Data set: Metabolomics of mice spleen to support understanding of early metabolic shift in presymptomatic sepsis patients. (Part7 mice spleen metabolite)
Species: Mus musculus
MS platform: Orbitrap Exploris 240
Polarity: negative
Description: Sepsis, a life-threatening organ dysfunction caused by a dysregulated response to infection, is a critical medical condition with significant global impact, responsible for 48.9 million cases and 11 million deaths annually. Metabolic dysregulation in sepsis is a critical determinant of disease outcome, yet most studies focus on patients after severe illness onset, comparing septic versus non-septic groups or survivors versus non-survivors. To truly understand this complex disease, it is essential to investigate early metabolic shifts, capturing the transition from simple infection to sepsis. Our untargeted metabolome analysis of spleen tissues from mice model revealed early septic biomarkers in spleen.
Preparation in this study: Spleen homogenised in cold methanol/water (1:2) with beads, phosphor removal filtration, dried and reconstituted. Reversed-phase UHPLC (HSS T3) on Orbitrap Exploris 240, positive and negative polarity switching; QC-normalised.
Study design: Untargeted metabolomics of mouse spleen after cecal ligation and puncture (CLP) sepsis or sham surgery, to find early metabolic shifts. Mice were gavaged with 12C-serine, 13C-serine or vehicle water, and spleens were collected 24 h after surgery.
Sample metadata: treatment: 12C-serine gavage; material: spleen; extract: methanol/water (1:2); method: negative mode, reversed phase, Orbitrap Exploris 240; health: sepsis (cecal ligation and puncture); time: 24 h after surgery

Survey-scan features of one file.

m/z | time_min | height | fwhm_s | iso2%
358.047 | 5.04 | 1.4e5 | 3 | -
348.018 | 5.04 | 1.3e5 | 4 | -
345.214 | 5.04 | 1.2e5 | 3 | -
205.035 | 5.05 | 9.7e4 | 6 | -
413.004 | 5.06 | 4.2e5 | 4 | 18
589.073 | 5.06 | 2.3e5 | 3 | -
571.132 | 5.06 | 2.2e5 | 3 | -
649.148 | 5.06 | 1.7e5 | 3 | -
335.061 | 5.06 | 1.7e5 | 3 | -
557.136 | 5.06 | 1.5e5 | 3 | -
135.032 | 5.06 | 1.3e5 | 3 | -
326.057 | 5.06 | 1.3e5 | 3 | -
635.080 | 5.06 | 1.2e5 | 3 | -
113.989 | 5.06 | 1.2e5 | 6 | -
588.066 | 5.06 | 1.1e5 | 3 | -
383.042 | 5.06 | 8.8e4 | 3 | -
366.998 | 5.06 | 8.7e4 | 3 | -
431.063 | 5.06 | 7.4e4 | 3 | -
505.171 | 5.06 | 6.8e4 | 3 | -
408.002 | 5.06 | 5.7e4 | 3 | -
657.061 | 5.06 | 5.6e4 | 3 | -
625.049 | 5.06 | 5.3e4 | 3 | -
411.996 | 5.07 | 4.4e5 | 4 | -
391.938 | 5.07 | 4.1e5 | 4 | 62
401.967 | 5.07 | 2.4e5 | 5 | 34
360.071 | 5.07 | 9.4e4 | 3 | -
427.915 | 5.07 | 7.6e4 | 3 | -
512.929 | 5.07 | 6.9e4 | 3 | -
429.912 | 5.07 | 5.8e4 | 4 | -
851.512 | 5.08 | 1.3e5 | 3 | -
400.257 | 5.09 | 1.5e5 | 3 | -
386.154 | 5.09 | 1.4e5 | 3 | -
943.979 | 5.09 | 8.7e4 | 3 | -
301.152 | 5.09 | 6.1e4 | 3 | -
872.523 | 5.09 | 5.5e4 | 3 | -
357.251 | 5.11 | 1.3e5 | 3 | -
332.194 | 5.11 | 1.2e5 | 3 | -
527.259 | 5.11 | 8.5e4 | 3 | -
415.231 | 5.11 | 8.3e4 | 4 | -
345.178 | 5.11 | 6.1e4 | 4 | -
366.015 | 5.11 | 5.8e4 | 2 | -
396.077 | 5.12 | 3.2e5 | 3 | -
486.221 | 5.12 | 1.9e5 | 3 | -
345.080 | 5.12 | 1.1e5 | 2 | -
427.007 | 5.12 | 1.0e5 | 2 | -
318.061 | 5.12 | 6.8e4 | 3 | -
428.015 | 5.12 | 6.3e4 | 3 | -
382.010 | 5.12 | 5.7e4 | 5 | -
478.129 | 5.13 | 3.5e5 | 2 | -
332.031 | 5.13 | 3.2e5 | 3 | -
322.003 | 5.13 | 2.4e5 | 3 | -
311.974 | 5.13 | 1.9e5 | 3 | -
190.018 | 5.13 | 1.2e5 | 3 | -
313.971 | 5.13 | 1.2e5 | 3 | -
324.168 | 5.13 | 1.0e5 | 3 | -
286.026 | 5.13 | 7.4e4 | 3 | -
287.034 | 5.13 | 6.7e4 | 3 | -
329.183 | 5.13 | 6.4e4 | 3 | -
112.040 | 5.13 | 5.6e4 | 3 | -
277.005 | 5.13 | 5.4e4 | 3 | -
386.001 | 5.13 | 5.3e4 | 3 | -
327.987 | 5.14 | 4.7e5 | 3 | -
300.041 | 5.14 | 2.7e5 | 3 | -
301.050 | 5.14 | 2.5e5 | 3 | -
291.021 | 5.14 | 2.3e5 | 3 | -
326.998 | 5.14 | 2.2e5 | 3 | -
554.222 | 5.14 | 2.0e5 | 3 | -
456.168 | 5.14 | 1.9e5 | 3 | -
317.093 | 5.14 | 1.7e5 | 3 | -
290.013 | 5.14 | 1.6e5 | 3 | -
328.995 | 5.14 | 1.4e5 | 3 | -
344.051 | 5.14 | 1.2e5 | 3 | -
414.034 | 5.14 | 9.2e4 | 3 | -
359.024 | 5.14 | 9.0e4 | 3 | -
334.023 | 5.14 | 8.8e4 | 3 | -
348.995 | 5.14 | 8.3e4 | 3 | -
359.230 | 5.14 | 8.1e4 | 4 | -
446.980 | 5.14 | 7.9e4 | 3 | -
404.005 | 5.14 | 7.3e4 | 3 | -
293.018 | 5.14 | 6.7e4 | 3 | -
269.112 | 5.14 | 6.6e4 | 3 | -
202.122 | 5.14 | 6.1e4 | 3 | -
428.215 | 5.14 | 5.9e4 | 3 | -
292.010 | 5.14 | 5.8e4 | 3 | -
88.040 | 5.14 | 5.4e4 | 3 | -
309.113 | 5.15 | 2.1e5 | 3 | -
385.257 | 5.15 | 1.5e5 | 3 | -
332.146 | 5.15 | 7.5e4 | 3 | -
294.110 | 5.16 | 4.7e5 | 3 | -
423.037 | 5.16 | 1.7e5 | 3 | -
413.008 | 5.16 | 1.4e5 | 3 | -
378.039 | 5.16 | 1.1e5 | 3 | -
402.980 | 5.16 | 8.7e4 | 3 | -
376.066 | 5.16 | 8.1e4 | 3 | -
404.977 | 5.16 | 6.5e4 | 3 | -
170.833 | 5.16 | 6.3e4 | 11 | -
352.115 | 5.16 | 5.5e4 | 3 | -
153.900 | 5.16 | 5.5e4 | 7 | -
375.189 | 5.16 | 5.4e4 | 3 | -
366.215 | 5.17 | 6.2e4 | 3 | -
